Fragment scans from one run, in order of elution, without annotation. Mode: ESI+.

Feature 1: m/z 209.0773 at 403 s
60.051	58
60.067	9
73.070	51
84.956	34
91.013	34
97.060	17
100.953	54
106.988	55
116.931	73
121.007	52
130.950	51
132.086	100
144.990	33
149.083	7
153.102	11
155.917	76
158.917	18
163.018	52
164.941	30
165.925	10
169.915	47
169.934	9
172.950	79
172.964	54
176.966	18
190.942	16
190.976	35
191.079	54

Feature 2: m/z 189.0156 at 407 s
55.053	6
56.964	18
70.980	10
84.959	100
84.994	2
85.026	38
86.889	2
98.981	6
109.931	10
111.084	4
111.961	10
122.970	11
130.974	21
136.929	5
140.961	20
143.039	21
145.012	54
152.909	52
152.980	72
153.103	64
153.128	4
162.076	11
170.988	46
171.034	23
177.781	7

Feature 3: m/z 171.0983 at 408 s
70.070	5
70.978	5
74.929	43
84.958	24
88.999	16
90.995	9
92.951	9
96.044	5
100.112	6
100.949	11
104.957	6
106.955	10
106.987	13
107.081	6
116.929	13
118.918	9
120.924	8
120.953	21
121.003	66
122.967	100
130.942	6
133.027	8
138.961	26
139.013	23
140.916	7
140.934	8
152.979	73
171.095	16

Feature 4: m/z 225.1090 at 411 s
84.959	79
110.019	16
114.007	2
116.963	20
136.981	22
140.145	21
145.012	15
148.964	8
150.913	9
154.996	6
164.896	9
174.932	18
175.002	1
178.904	4
178.931	34
179.925	16
180.915	13
180.942	1
192.939	45
195.949	39
196.004	2
207.098	43
207.965	3
225.109	100

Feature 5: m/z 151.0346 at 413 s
103.010	6
116.981	5
118.980	2
119.007	1
122.008	7
122.952	4
125.097	4
128.021	4
132.900	3
132.959	7
132.984	1
133.024	41
133.074	1
134.937	5
141.981	6
151.034	100

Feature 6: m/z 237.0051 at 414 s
56.965	11
64.918	1
96.909	2
136.930	2
165.893	18
174.947	4
176.823	2
204.889	16
204.919	4
204.958	22
204.980	100
205.138	2
213.902	7
218.899	5
218.933	7
219.008	2
219.893	9
222.152	7
222.177	1
237.002	55

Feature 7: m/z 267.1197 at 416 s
84.959	7
90.975	11
102.957	13
118.924	18
126.124	19
134.937	10
136.899	13
140.925	8
170.931	14
172.931	10
178.987	12
188.946	10
188.966	26
194.908	29
199.893	28
200.890	15
202.798	32
202.929	20
203.103	10
216.942	100
216.992	20
220.881	25
231.043	10
233.076	11
238.887	15
249.071	11
249.935	8
267.122	40

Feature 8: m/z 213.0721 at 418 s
57.032	13
57.052	2
74.928	28
84.960	100
109.025	42
109.064	1
116.924	9
119.143	11
134.941	52
162.907	35
162.979	1
163.014	17
167.082	13
168.925	22
177.028	49
180.955	12
181.133	11
184.955	20
194.916	9
206.774	1
213.068	32

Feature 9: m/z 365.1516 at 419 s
98.969	2
99.044	3
145.018	2
189.039	11
215.057	16
233.067	10
236.849	1
241.119	3
259.082	3
260.813	7
261.093	1
274.871	4
277.095	10
282.846	5
282.880	3
297.939	2
300.878	1
300.911	3
306.090	3
308.145	2
314.901	8
314.938	1
318.964	7
321.115	8
328.879	2
328.966	3
335.162	3
365.156	100

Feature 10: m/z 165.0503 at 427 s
55.935	15
56.942	58
56.963	13
68.982	20
84.959	14
85.945	10
86.953	85
88.910	20
88.967	100
100.932	84
101.008	47
102.972	12
103.012	18
103.942	13
116.990	18
117.028	42
118.988	14
120.950	6
121.003	12
121.025	8
130.946	8
132.901	21
132.954	8
133.022	9
146.935	8
146.957	9
147.005	13
147.079	8

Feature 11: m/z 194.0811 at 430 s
76.040	31
84.965	2
116.984	7
135.046	7
160.885	4
161.978	4
162.013	4
162.990	5
175.914	9
176.040	15
176.071	2
176.145	8
194.082	100

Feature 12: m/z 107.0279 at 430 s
56.963	1
74.931	5
75.000	4
77.016	27
88.949	5
89.020	3
92.942	3
92.954	1
107.027	100

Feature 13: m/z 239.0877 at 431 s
68.980	76
71.048	20
74.929	32
84.960	70
95.081	9
108.991	60
118.987	76
132.986	22
135.919	24
143.040	34
146.916	32
160.931	13
163.033	39
170.846	46
174.931	52
175.915	18
176.900	100
179.216	6
184.889	23
188.931	19
192.966	25
193.082	44
193.890	99
193.946	7
203.028	20
206.917	37
210.962	10
214.910	27

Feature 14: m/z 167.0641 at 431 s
57.034	7
88.949	13
90.970	6
90.985	4
99.081	11
107.086	6
108.964	7
116.984	26
120.975	1
125.057	7
125.090	1
130.965	3
134.936	2
134.957	44
134.990	11
135.030	8
136.983	7
138.972	6
138.994	1
139.972	1
148.921	2
149.005	12
149.019	9
149.054	4
149.113	5
149.954	1
151.001	3
167.065	100

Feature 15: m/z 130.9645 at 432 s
84.959	100
85.004	1
86.110	1
86.976	1
98.983	5
102.968	6
114.055	5
120.952	2
130.964	64

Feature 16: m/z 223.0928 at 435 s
70.978	22
77.037	62
84.957	46
112.989	30
116.927	18
124.920	17
126.971	48
130.963	81
134.916	11
136.983	25
140.919	17
144.974	30
149.054	29
156.880	18
159.941	16
160.914	22
161.035	24
165.938	74
167.893	65
172.931	70
172.955	40
177.916	15
190.925	30
204.886	20
204.924	14
205.024	17
205.084	17
223.092	100

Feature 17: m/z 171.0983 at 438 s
68.983	73
74.934	50
82.979	12
92.898	65
92.948	3
104.957	16
105.090	6
111.042	23
116.928	20
121.004	9
122.967	100
136.929	16
138.967	27
143.960	44
152.977	59
152.999	10
153.033	2
171.099	35

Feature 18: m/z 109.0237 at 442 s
56.992	6
76.926	30
76.956	1
76.972	1
76.995	1
79.012	20
80.990	4
84.958	21
84.994	1
89.017	8
90.979	23
99.972	1
101.009	3
105.865	1
107.008	3
109.025	100

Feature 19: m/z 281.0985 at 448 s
87.042	14
134.030	4
151.034	10
162.909	9
186.897	3
193.117	5
198.930	41
199.911	3
203.058	4
212.946	39
216.888	4
216.909	4
216.938	25
219.096	5
219.889	9
223.089	6
224.859	4
226.962	3
230.957	45
231.854	11
236.934	8
240.908	5
245.011	5
245.962	3
249.058	8
263.086	17
263.176	5
281.098	100

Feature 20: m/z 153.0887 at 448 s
60.984	6
61.025	1
72.985	1
83.049	8
83.089	1
84.960	8
88.951	21
88.979	7
89.010	1
102.964	4
116.985	7
117.014	1
120.977	48
121.006	8
121.109	1
122.975	13
124.959	2
134.860	1
134.956	3
135.032	3
135.171	1
136.036	1
137.106	2
143.976	5
145.936	11
145.970	1
153.087	100

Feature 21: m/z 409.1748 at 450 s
68.022	2
145.017	7
166.999	2
185.040	1
189.039	3
233.069	18
246.186	4
259.028	3
259.081	7
261.122	1
277.094	11
278.123	5
303.109	5
304.852	2
308.902	1
312.764	2
312.863	5
321.122	11
321.172	1
322.844	1
335.305	7
340.800	2
347.141	6
352.852	2
363.125	4
365.145	9
391.193	3
409.179	100

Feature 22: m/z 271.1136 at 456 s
55.934	25
84.957	100
98.973	54
140.035	73
149.015	44
166.848	21
168.989	77
172.829	27
180.930	32
188.933	65
191.061	60
198.147	29
204.909	28
206.976	37
207.028	38
212.932	67
213.895	85
220.884	35
224.908	74
226.142	26
234.935	61
239.032	75
239.132	75
250.897	51
252.903	79
253.044	30
253.987	75
271.117	22

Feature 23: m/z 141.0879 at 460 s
63.927	3
79.010	2
99.948	6
106.948	9
108.954	35
108.980	1
109.024	13
109.049	1
122.994	4
141.088	100

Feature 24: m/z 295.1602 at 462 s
56.963	6
73.029	15
123.038	6
167.114	4
191.065	6
198.929	5
198.979	7
207.099	8
212.942	7
226.903	7
226.959	5
230.959	18
239.053	6
240.901	4
244.910	16
244.938	5
245.036	5
245.970	4
248.974	9
250.814	6
251.083	4
251.858	6
258.949	12
262.996	8
263.089	8
277.108	14
277.130	11
295.161	100

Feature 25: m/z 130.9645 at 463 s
84.959	100
84.991	2
86.972	12
87.002	1
102.993	8
113.060	4
130.964	34

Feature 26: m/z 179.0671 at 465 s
58.959	27
74.955	24
84.959	16
90.979	17
100.932	7
101.007	10
102.970	11
116.993	15
117.030	100
118.942	12
118.991	28
119.006	23
131.008	62
131.149	5
132.902	10
133.023	28
133.098	6
133.957	6
146.932	12
146.946	6
146.966	15
147.043	21
148.951	4
148.965	7
150.916	7
160.937	12
161.021	16
161.066	4

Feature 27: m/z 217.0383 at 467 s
56.965	37
58.962	11
84.959	100
98.972	7
121.001	10
125.026	2
126.998	2
130.925	2
131.046	2
137.146	2
141.013	10
143.036	19
150.961	18
152.905	2
152.977	7
153.022	27
160.941	6
166.992	30
168.965	12
170.936	12
175.933	14
184.874	4
186.856	11
186.960	4
198.898	8
198.929	8
198.979	13
208.918	2

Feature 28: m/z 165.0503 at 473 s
56.942	68
68.981	23
72.935	5
75.010	14
84.957	17
86.952	60
88.912	11
88.950	10
88.968	72
88.996	15
100.931	100
100.971	5
102.948	6
102.968	7
103.013	52
106.984	7
107.016	5
114.954	7
116.993	15
117.026	20
121.024	8
132.904	14
132.955	13
133.022	24
136.931	12
147.001	5
147.042	12
165.050	13

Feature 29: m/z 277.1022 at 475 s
83.049	39
84.958	53
85.097	12
115.006	65
116.981	17
124.991	32
125.060	20
128.999	20
142.917	12
171.029	18
173.046	100
188.927	34
191.852	13
198.959	14
199.026	12
201.856	12
202.034	12
210.141	11
212.910	12
212.942	17
226.904	15
226.939	13
231.088	27
233.032	15
238.928	26
241.898	44
258.935	11
277.102	95

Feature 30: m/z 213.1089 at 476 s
58.064	15
74.928	21
84.959	100
104.941	22
115.923	26
120.958	19
124.992	7
127.913	24
133.910	12
134.939	31
148.956	8
151.037	11
151.916	11
161.904	5
162.938	42
163.016	66
163.205	3
166.919	6
168.978	24
174.961	3
177.028	15
180.983	13
182.935	35
194.911	3
194.939	13
195.057	21
206.902	17
213.109	84

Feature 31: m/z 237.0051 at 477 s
84.958	10
96.995	7
121.028	3
123.040	3
132.991	9
136.024	1
140.986	8
150.990	4
160.899	7
160.992	29
161.094	10
172.935	10
172.984	6
177.019	14
177.105	3
186.969	9
186.987	7
192.937	4
200.918	3
204.885	3
204.979	100
205.053	1
207.884	5
214.176	6
216.941	6
218.931	9
229.183	1

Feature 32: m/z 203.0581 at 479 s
56.963	14
68.983	14
74.929	4
84.960	100
85.004	2
102.968	11
104.959	4
120.048	2
122.968	21
134.941	11
136.986	10
138.964	15
139.044	41
142.118	2
144.077	11
152.978	49
153.012	2
157.053	8
164.113	2
164.939	2
166.995	31
167.074	3
170.989	27
173.022	3
177.884	23
177.948	2
203.055	2

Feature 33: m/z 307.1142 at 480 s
58.065	4
97.084	11
148.926	2
186.888	2
201.125	4
210.826	3
219.145	13
224.983	3
225.995	2
229.890	8
229.968	15
230.005	1
232.922	4
238.972	4
241.881	4
242.860	4
244.911	3
251.855	2
256.849	7
256.945	15
257.002	4
271.940	1
276.740	2
289.194	6
307.115	100

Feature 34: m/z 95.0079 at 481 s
62.983	7
64.999	8
70.025	14
76.996	9
92.992	26
95.008	100

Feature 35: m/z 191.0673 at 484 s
56.963	24
64.951	11
84.959	100
87.025	25
87.955	10
95.087	34
113.007	23
126.933	18
126.947	17
127.955	19
128.939	37
130.010	38
131.009	25
133.043	26
133.058	10
134.940	10
140.912	25
142.928	40
144.988	21
145.013	14
148.110	47
154.971	25
159.019	9
160.940	21
170.939	8
172.933	16
174.874	10
183.002	23

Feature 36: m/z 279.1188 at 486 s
102.112	5
131.009	4
144.992	12
150.931	7
167.063	9
170.924	34
172.104	3
190.027	10
191.100	23
196.857	10
196.896	16
201.005	6
205.084	12
214.919	20
214.942	14
215.944	12
226.897	16
228.956	7
229.062	8
229.133	2
232.953	15
234.888	3
242.932	20
247.026	5
254.884	4
260.939	11
262.110	5
279.119	100

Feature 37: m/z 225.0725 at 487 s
70.982	10
84.960	100
85.004	2
133.098	20
160.935	6
162.923	38
162.992	1
167.104	3
178.899	15
178.951	7
178.969	3
181.958	22
182.079	28
183.089	29
192.941	25
192.970	4
196.937	20
208.895	4

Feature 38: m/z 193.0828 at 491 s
56.965	36
58.957	9
80.946	13
84.959	100
87.019	46
100.968	14
102.944	9
102.998	22
103.010	11
110.974	44
114.968	16
122.894	10
124.963	19
125.902	36
128.949	11
131.008	54
133.894	30
136.930	27
143.015	30
145.026	28
146.023	25
148.955	19
159.078	48
161.018	80
174.952	8
175.031	22
190.939	8
193.083	23

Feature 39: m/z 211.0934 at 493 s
70.062	33
83.021	73
84.079	72
84.101	7
84.119	3
84.960	67
107.081	28
131.005	27
133.102	15
134.962	18
146.957	20
147.009	16
161.022	100
164.963	13
164.981	11
166.941	35
178.954	82
179.062	86
183.959	19
192.943	65
193.058	13
193.101	20
193.195	9
197.935	11
211.096	87

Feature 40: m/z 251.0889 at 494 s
123.079	2
166.940	2
173.013	2
190.046	2
191.059	2
193.082	6
201.008	6
201.037	1
204.979	2
218.905	6
218.970	6
218.987	3
219.012	2
219.219	1
220.057	3
232.918	11
232.959	3
234.885	6
251.088	100

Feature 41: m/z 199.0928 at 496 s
84.960	74
85.026	18
88.951	23
98.973	50
104.966	4
107.083	17
114.090	23
118.921	21
120.952	84
120.986	11
124.902	37
133.022	20
135.019	29
136.983	22
137.032	14
137.092	11
138.960	100
138.985	27
148.948	29
150.961	9
152.883	15
154.918	8
156.968	8
166.959	73
167.043	38
168.964	42
181.008	28
199.091	9

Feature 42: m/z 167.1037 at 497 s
55.981	9
58.942	38
69.033	11
70.979	28
71.038	18
75.004	18
84.959	100
86.935	10
88.953	88
91.970	11
98.983	6
102.930	11
103.006	9
105.014	11
106.973	18
107.085	9
109.061	7
116.930	17
120.953	46
121.066	5
122.904	11
129.930	8
135.021	29
136.983	41
138.959	7
148.948	8
149.023	8
149.110	9

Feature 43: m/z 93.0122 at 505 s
59.011	2
60.950	49
60.984	12
62.988	38
63.000	14
68.978	2
69.928	2
74.930	8
75.001	100
77.037	5
84.960	22
90.996	27

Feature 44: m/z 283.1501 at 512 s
99.077	6
100.113	9
105.026	6
111.003	9
117.052	9
139.071	51
169.046	7
177.125	7
179.104	5
188.913	8
195.135	36
200.801	5
200.925	11
205.876	20
209.044	10
209.075	6
214.939	8
218.936	10
220.011	6
222.881	10
233.984	6
242.957	6
246.958	10
247.126	9
264.887	8
264.922	5
265.142	8
283.151	100

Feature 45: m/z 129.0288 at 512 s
74.951	5
83.049	4
84.961	3
96.934	1
97.004	36
98.976	4
100.931	37
100.968	1
101.007	5
109.021	9
111.114	11
113.042	3
116.944	5
129.029	100

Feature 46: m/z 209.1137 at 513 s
146.933	4
162.939	1
162.992	5
176.929	1
176.965	16
189.947	10
190.938	5
190.968	2
190.997	5
191.043	3
209.115	100

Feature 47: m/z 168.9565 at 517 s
84.960	4
90.943	5
114.959	2
119.011	6
123.076	5
124.968	8
127.110	3
132.958	1
133.029	11
136.882	5
136.930	95
136.954	32
137.018	23
137.822	2
138.132	2
138.980	6
140.957	4
141.002	15
141.084	4
151.034	100
151.094	2
151.139	1
153.063	3
168.957	50

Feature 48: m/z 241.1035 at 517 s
75.048	15
88.976	26
140.009	54
144.916	3
161.030	24
172.935	10
176.930	56
177.076	100
177.115	5
181.975	20
190.939	31
190.961	42
190.999	33
191.043	15
195.081	26
204.900	24
208.975	66
209.109	71
223.064	32
223.099	5
241.102	70

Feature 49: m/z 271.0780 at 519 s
81.025	2
83.046	10
104.998	4
123.044	3
135.922	11
150.997	14
160.935	6
166.997	9
174.910	2
179.027	26
179.053	3
179.099	1
195.068	21
196.915	11
197.044	13
206.975	14
207.004	2
208.948	7
208.973	1
210.983	5
220.858	15
220.925	7
224.905	1
225.072	22
234.932	4
243.045	13
271.078	100

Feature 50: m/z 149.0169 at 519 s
84.960	44
103.006	1
116.985	100
121.007	4
149.019	16

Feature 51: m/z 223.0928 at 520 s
84.956	62
88.978	100
125.029	21
128.969	32
142.978	74
146.933	71
160.954	10
162.908	58
170.979	50
172.937	23
176.995	74
177.022	7
190.934	82
190.972	5
191.041	48
191.974	89
192.011	8
204.949	25
207.034	12

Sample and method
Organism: Mus musculus
MS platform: 6545 Q-TOF LC/MS
Health: ARDS model
Extract: chloroform-methanol-water (1:3:1)
Treatment: sham (no EV treatment)
Latitude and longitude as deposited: 40.00 N, 83.02 W
Material: bronchoalveolar lavage fluid
Dataset: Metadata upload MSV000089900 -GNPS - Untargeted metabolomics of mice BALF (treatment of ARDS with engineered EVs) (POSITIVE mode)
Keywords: BALF, Mouse, ARDS, Extracellular vesicles
Repository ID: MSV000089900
